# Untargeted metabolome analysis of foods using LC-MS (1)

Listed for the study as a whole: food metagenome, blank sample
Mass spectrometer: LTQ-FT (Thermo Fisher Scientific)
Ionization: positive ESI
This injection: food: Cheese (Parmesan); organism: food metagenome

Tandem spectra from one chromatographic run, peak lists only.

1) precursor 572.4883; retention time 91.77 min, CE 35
BEGIN PEAKS
  299.1951/18
  327.2867/54
  355.3600/13
  383.4086/33
  411.3548/19
  439.4297/100
END PEAKS

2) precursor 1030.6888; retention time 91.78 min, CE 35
BEGIN PEAKS
  353.1024/4
  422.9670/4
  557.4080/4
  661.4892/5
  731.0613/6
  819.4583/3
  969.5748/5
  1013.4849/100
END PEAKS

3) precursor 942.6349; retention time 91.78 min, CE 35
BEGIN PEAKS
  307.2176/4
  335.0172/6
  353.1868/6
  397.1060/8
  469.4348/6
  509.0508/3
  513.1139/5
  529.0170/5
  573.5078/4
  617.5685/5
  661.4649/5
  665.1954/11
  779.4080/7
  781.1840/8
  837.4464/4
  881.2108/7
  894.8169/4
  925.4516/100
END PEAKS

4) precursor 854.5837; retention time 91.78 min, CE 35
BEGIN PEAKS
  291.2432/14
  335.3619/4
  367.3292/3
  379.1566/4
  441.2477/5
  671.7154/3
  717.6101/3
  749.3095/5
  793.3742/15
  818.8197/3
  836.6339/8
  837.2966/100
  837.9487/5
END PEAKS

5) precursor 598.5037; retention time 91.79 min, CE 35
BEGIN PEAKS
  299.1317/48
  327.3596/29
  353.1036/18
  355.3671/42
  381.3270/9
  409.3239/34
  425.0979/10
  437.3856/38
  465.5232/100
  552.6536/3
  562.3431/6
  579.8780/18
  580.5403/15
  581.3263/18
END PEAKS

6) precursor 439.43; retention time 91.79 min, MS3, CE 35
BEGIN PEAKS
  154.8675/16
  183.2125/19
  193.1018/66
  211.3529/27
  239.3464/100
END PEAKS

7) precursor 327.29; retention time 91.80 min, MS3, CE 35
BEGIN PEAKS
  95.1616/4
  98.6152/7
  126.9601/5
  136.8651/3
  155.0220/100
  172.9472/5
END PEAKS

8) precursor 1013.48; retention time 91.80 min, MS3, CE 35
BEGIN PEAKS
  392.3812/52
  904.7765/100
END PEAKS

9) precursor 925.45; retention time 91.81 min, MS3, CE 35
BEGIN PEAKS
  777.5894/100
  799.1369/96
END PEAKS

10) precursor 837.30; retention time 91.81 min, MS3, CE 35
BEGIN PEAKS
  409.3991/86
  793.4501/100
END PEAKS

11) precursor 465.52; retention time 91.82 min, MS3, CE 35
BEGIN PEAKS
  201.1349/14
  265.2967/100
END PEAKS

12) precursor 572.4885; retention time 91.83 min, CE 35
BEGIN PEAKS
  299.3040/22
  327.2499/51
  355.3839/15
  383.4355/30
  411.3607/20
  439.4471/100
END PEAKS
